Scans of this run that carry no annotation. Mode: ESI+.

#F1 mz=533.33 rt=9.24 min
m/z = 370.2636, 371.2556, 372.4020, 400.2671, 401.3699, 430.2911, 431.2582, 471.1877, 472.2878, 479.2581, 487.0215, 489.1494, 490.1789, 497.1160, 498.2300, 501.1705, 505.4518, 511.5659, 514.3848, 515.2000, 516.1409, 524.3486
norm. int. = 100, 36, 6, 30, 13, 45, 19, 6, 7, 4, 3, 10, 7, 12, 4, 3, 3, 3, 12, 59, 25, 3

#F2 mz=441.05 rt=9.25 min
m/z = 366.1724, 378.2301, 379.1661, 379.9718, 381.0645, 386.2343, 387.1487, 394.1798, 395.1537, 396.2264, 397.1311, 404.2625, 405.0838, 405.9739, 408.2235, 409.2476, 412.1718, 422.1200, 423.1552, 424.0177, 424.9656, 432.1150
norm. int. = 3, 9, 6, 6, 5, 4, 5, 9, 13, 21, 10, 15, 21, 4, 6, 6, 5, 85, 100, 17, 3, 7

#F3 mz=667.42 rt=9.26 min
m/z = 389.0202, 493.3053, 551.7386, 578.2832, 595.4520, 605.2578, 606.3746, 608.2787, 612.9410, 621.0295, 622.0557, 623.1609, 624.0533, 630.9417, 631.5445, 632.0631, 649.1659, 650.1548, 652.0317, 653.0374, 657.6498, 658.6872
norm. int. = 5, 4, 6, 5, 4, 13, 5, 4, 4, 4, 8, 21, 7, 19, 8, 12, 100, 31, 4, 4, 5, 7

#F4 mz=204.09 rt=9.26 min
m/z = 125.9547, 128.1189, 138.0952, 144.1499, 146.9956, 157.9433, 159.0921, 160.0699, 161.9862, 162.8154, 168.0176, 172.0538, 175.1461, 176.0406, 185.9850, 187.0291
norm. int. = 30, 2, 7, 4, 2, 6, 4, 4, 10, 6, 21, 5, 5, 19, 100, 3

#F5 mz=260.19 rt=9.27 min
m/z = 84.9112, 156.0561, 174.1769, 186.2331, 187.1974, 199.2076, 200.0085, 201.0708, 214.1375, 215.0085, 216.1346, 217.0422, 218.2040, 224.2056, 228.0716, 230.2531, 231.1101, 232.1008, 242.0524, 242.9828, 244.0278, 245.2424
norm. int. = 11, 66, 5, 5, 4, 6, 11, 30, 17, 8, 20, 10, 40, 11, 7, 7, 4, 13, 100, 39, 4, 8

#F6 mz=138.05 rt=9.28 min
m/z = 68.9272, 71.9099, 83.1129, 94.0787, 95.0742, 95.9201, 97.0004, 106.1465, 109.9901, 111.0718, 117.1013, 119.9332, 120.9143
norm. int. = 4, 3, 3, 3, 10, 77, 13, 3, 30, 13, 6, 100, 16

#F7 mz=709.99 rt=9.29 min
m/z = 431.9073, 576.1483, 583.2142, 594.4763, 611.7106, 630.1632, 637.2001, 647.3842, 648.2192, 656.1798, 665.2545, 666.1235, 673.1960, 674.0451, 675.1265, 678.1075, 682.1491, 691.1370, 692.1537, 693.1589, 695.5848, 700.4499
norm. int. = 5, 6, 6, 6, 5, 5, 5, 6, 21, 5, 29, 18, 17, 24, 13, 9, 6, 90, 100, 8, 9, 5

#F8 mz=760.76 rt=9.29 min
m/z = 316.1225, 453.3005, 465.1600, 596.4557, 652.4219, 683.2082, 698.1765, 699.3495, 706.3234, 708.1735, 711.6934, 714.1761, 716.2495, 717.1652, 723.9886, 724.8395, 728.1479, 740.4033, 742.2477, 743.2826, 748.3983, 752.2291
norm. int. = 7, 4, 5, 4, 5, 5, 7, 8, 7, 6, 6, 9, 22, 12, 10, 22, 7, 7, 100, 81, 6, 4

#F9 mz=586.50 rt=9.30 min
m/z = 472.2050, 496.9234, 514.2780, 522.1506, 524.3310, 525.0842, 526.2542, 532.0137, 533.0374, 539.9545, 542.2212, 543.2922, 550.2133, 551.0447, 554.0519, 555.2666, 558.1433, 567.5413, 568.2095, 569.2065, 577.1091, 577.8522
norm. int. = 3, 4, 3, 3, 9, 6, 8, 3, 4, 5, 17, 5, 12, 19, 5, 5, 3, 5, 100, 55, 5, 3

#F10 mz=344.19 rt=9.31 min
m/z = 148.0552, 243.0906, 244.1144, 282.0394, 284.0280, 285.1073, 297.9846, 299.1813, 300.1688, 308.0672, 309.1279, 312.0780, 316.2512, 326.1026, 326.9831
norm. int. = 100, 12, 3, 3, 3, 3, 5, 3, 9, 5, 4, 2, 2, 58, 14

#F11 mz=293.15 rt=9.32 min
m/z = 119.9688, 219.0348, 230.2006, 231.2437, 233.0947, 234.1219, 235.1921, 237.1287, 247.2638, 248.2014, 249.1943, 250.3154, 256.2250, 257.1549, 261.0710, 263.1125, 265.0938, 274.2064, 275.0564, 276.1346, 283.7776, 293.1528
norm. int. = 4, 6, 4, 3, 4, 4, 3, 3, 12, 5, 8, 3, 4, 4, 5, 5, 6, 19, 100, 8, 4, 16

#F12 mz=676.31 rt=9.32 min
m/z = 501.2182, 594.1866, 596.1334, 598.1445, 602.2538, 614.4581, 626.1380, 629.2932, 630.1480, 631.2217, 632.2420, 639.4875, 640.4682, 641.2218, 643.3085, 644.3378, 644.9011, 657.2711, 658.1543, 659.1583, 667.1281, 667.6343
norm. int. = 7, 7, 5, 9, 14, 8, 6, 5, 7, 10, 14, 6, 22, 8, 4, 7, 4, 18, 100, 21, 18, 9

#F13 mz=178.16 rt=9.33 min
m/z = 87.9866, 104.9426, 119.0448, 132.1555, 136.0341, 149.9913, 159.9423, 161.0486
norm. int. = 7, 100, 6, 2, 5, 8, 15, 87

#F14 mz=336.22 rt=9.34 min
m/z = 166.0134, 222.0930, 229.2338, 236.1370, 248.0617, 250.1572, 262.2140, 272.0480, 274.2512, 276.1742, 290.0862, 292.1340, 293.1524, 294.0417, 300.1325, 301.0993, 304.1434, 308.1556, 318.1208, 319.0605, 320.2238
norm. int. = 2, 2, 2, 4, 3, 3, 2, 3, 4, 8, 16, 9, 3, 2, 15, 4, 4, 3, 100, 15, 3

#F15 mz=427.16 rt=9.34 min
m/z = 214.8917, 347.0275, 354.0374, 355.0478, 363.2195, 364.3170, 365.1450, 366.2758, 367.2595, 368.2440, 380.2774, 381.1413, 382.3246, 383.1953, 384.3596, 390.2299, 391.2742, 392.2357, 399.1602, 408.2798, 409.1257, 410.1483
norm. int. = 3, 3, 3, 3, 5, 5, 5, 5, 11, 3, 3, 11, 3, 14, 3, 7, 16, 6, 5, 35, 100, 26

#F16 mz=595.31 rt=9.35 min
m/z = 277.1641, 382.2738, 396.2492, 414.1583, 464.7940, 480.1023, 513.2898, 514.8735, 524.1953, 533.3904, 541.1818, 541.9850, 549.1946, 549.9166, 551.1429, 552.3085, 558.9478, 560.0105, 576.0907, 577.1562, 578.1203, 586.0389
norm. int. = 3, 4, 7, 49, 3, 3, 2, 3, 5, 4, 4, 4, 5, 6, 14, 6, 11, 11, 4, 77, 100, 4

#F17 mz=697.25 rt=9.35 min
m/z = 555.2436, 560.5787, 576.2426, 607.3083, 617.3353, 636.2069, 637.3866, 638.1358, 648.7900, 650.3026, 651.0195, 652.3749, 653.3547, 654.3345, 659.8806, 661.1718, 662.2822, 678.1027, 678.6107, 679.1371, 680.1905, 687.9414
norm. int. = 4, 3, 2, 3, 4, 4, 5, 3, 4, 3, 7, 10, 10, 5, 3, 16, 8, 4, 12, 100, 18, 9

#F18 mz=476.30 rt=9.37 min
m/z = 394.1860, 413.1776, 415.1153, 430.2818, 431.1658, 432.1991, 433.1918, 440.1674, 440.8891, 444.1665, 457.6562, 458.1877, 459.1465, 467.3813
norm. int. = 2, 3, 3, 3, 3, 7, 2, 5, 6, 2, 15, 40, 100, 4

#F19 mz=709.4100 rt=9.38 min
m/z = 285.2693, 468.2796, 517.7865, 592.8676, 602.0037, 611.3219, 627.3138, 647.2662, 656.2989, 662.9479, 665.1888, 666.1024, 667.7400, 673.1752, 674.1502, 677.1519, 682.0201, 691.1535, 692.1402, 692.8569, 699.8333, 700.3874
norm. int. = 3, 4, 4, 6, 4, 6, 3, 15, 4, 5, 15, 12, 4, 26, 12, 6, 4, 100, 27, 6, 13, 4

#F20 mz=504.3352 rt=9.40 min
m/z = 177.0351, 220.9793, 265.1201, 309.1368, 371.2077, 415.2712, 430.1976, 442.1840, 443.3609, 458.1627, 459.1406, 460.1736, 468.1569, 469.0871, 472.1242, 476.1928, 486.1643, 487.0980, 495.1389, 495.6878
norm. int. = 4, 3, 4, 2, 4, 3, 2, 3, 3, 6, 100, 10, 7, 6, 3, 3, 49, 25, 2, 3

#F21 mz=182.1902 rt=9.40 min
m/z = 82.9870, 83.9716, 100.0200, 100.9859, 104.9600, 122.9274, 137.1250, 141.0029, 141.8681, 150.9130, 153.0302, 154.8937, 164.9862, 166.0580
norm. int. = 9, 6, 94, 100, 2, 5, 4, 3, 21, 4, 6, 6, 43, 7

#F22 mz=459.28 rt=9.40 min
m/z = 132.9764, 177.0073, 220.9864, 239.0601, 264.7698, 309.1242, 353.2244, 371.2863, 395.1665, 399.2057, 400.3133, 406.1650, 413.2303, 414.1696, 415.2232, 416.2742, 423.1067, 424.1348, 440.2206, 441.1751, 442.1750, 449.9575
norm. int. = 16, 14, 11, 3, 5, 10, 5, 14, 4, 4, 3, 3, 10, 9, 23, 5, 15, 7, 29, 100, 49, 4

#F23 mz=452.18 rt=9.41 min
m/z = 174.1058, 188.1375, 218.1868, 260.1961, 332.2946, 389.1783, 390.0407, 391.2305, 392.1152, 398.3566, 405.1830, 406.0913, 407.1190, 408.1752, 409.1503, 416.1429, 417.0015, 420.1382, 424.1607, 433.2056, 434.1616, 435.1454
norm. int. = 4, 4, 11, 5, 9, 5, 33, 8, 8, 5, 5, 9, 13, 38, 10, 21, 8, 6, 4, 44, 100, 27

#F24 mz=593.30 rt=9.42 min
m/z = 217.1556, 218.1815, 276.0833, 277.2296, 398.2782, 399.3832, 472.2903, 513.2123, 521.3091, 531.2143, 532.0768, 548.2628, 549.1546, 550.3308, 556.4867, 557.1948, 558.0614, 574.2928, 575.1351, 576.2054, 583.7726, 584.6265
norm. int. = 17, 11, 13, 9, 24, 7, 7, 3, 5, 7, 9, 7, 14, 6, 4, 10, 8, 15, 100, 30, 6, 4

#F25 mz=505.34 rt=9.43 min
m/z = 328.0861, 354.0550, 372.3500, 416.3448, 425.1899, 431.2182, 441.2627, 443.3901, 444.3208, 445.1455, 459.2027, 460.2564, 461.2074, 462.2779, 469.0624, 470.0403, 473.1300, 474.1279, 487.1894, 488.1256, 495.7865, 496.3047
norm. int. = 3, 2, 3, 2, 4, 3, 3, 9, 5, 5, 33, 78, 16, 8, 18, 5, 4, 4, 100, 49, 2, 6

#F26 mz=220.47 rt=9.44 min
m/z = 124.1389, 148.0356, 149.8871, 153.0824, 159.9318, 161.1161, 162.0828, 163.1590, 163.8937, 173.9689, 175.0809, 176.0299, 176.9725, 178.0108, 178.9474, 188.0588, 191.9694, 193.0078, 202.0544, 202.9641, 204.0351, 205.0606
norm. int. = 4, 4, 7, 3, 8, 8, 6, 3, 3, 10, 10, 10, 23, 10, 9, 4, 18, 21, 100, 52, 10, 5

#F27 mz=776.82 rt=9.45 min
m/z = 473.1787, 604.9346, 629.9514, 658.4223, 659.0521, 670.4148, 689.3536, 696.3047, 727.1929, 732.2648, 733.3256, 740.0216, 740.9812, 744.2354, 745.6555, 747.3967, 757.7863, 758.3427, 759.1617, 760.1704, 765.0590, 767.1635
norm. int. = 4, 5, 4, 4, 5, 4, 8, 5, 8, 22, 17, 24, 19, 12, 4, 6, 9, 100, 36, 7, 5, 5

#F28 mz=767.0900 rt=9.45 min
m/z = 308.1539, 602.2162, 621.2711, 639.2084, 665.0399, 677.3492, 686.8951, 694.3133, 703.8729, 705.1207, 721.1874, 722.2407, 723.1938, 730.4523, 731.4538, 735.2640, 736.1658, 747.6924, 748.2744, 749.1912, 750.1310, 757.2549
norm. int. = 3, 4, 4, 6, 4, 3, 3, 4, 5, 6, 3, 14, 13, 6, 6, 9, 4, 4, 48, 100, 7, 8

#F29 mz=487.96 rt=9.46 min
m/z = 345.9338, 385.1611, 424.2125, 424.9550, 426.3211, 427.2750, 435.2928, 441.1870, 442.2191, 443.1215, 444.1991, 451.1226, 452.2615, 453.1195, 455.0642, 456.0734, 458.2434, 469.1680, 470.0877, 471.1304, 478.2768, 479.3246
norm. int. = 3, 4, 4, 6, 4, 4, 5, 5, 8, 16, 8, 10, 14, 10, 4, 4, 4, 91, 100, 13, 4, 4

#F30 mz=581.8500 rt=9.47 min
m/z = 337.3261, 464.2021, 474.2463, 484.8646, 491.2157, 501.0685, 518.2144, 519.3176, 535.2325, 536.3115, 537.1577, 538.0397, 545.1556, 546.1444, 546.6464, 549.1420, 550.2736, 563.2089, 564.1656, 565.1719, 572.3990, 573.2630
norm. int. = 4, 3, 4, 5, 4, 7, 4, 7, 9, 3, 18, 9, 12, 13, 4, 6, 4, 100, 83, 8, 18, 9

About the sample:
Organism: Spheciospongia vesparium
MS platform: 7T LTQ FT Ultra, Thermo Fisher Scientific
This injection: method: reverse phase LC, positive ESI, FT-ICR; treatment: exhalent seawater; setting: near-shore hard bottom reef; material: seawater dissolved organic matter extract
Title: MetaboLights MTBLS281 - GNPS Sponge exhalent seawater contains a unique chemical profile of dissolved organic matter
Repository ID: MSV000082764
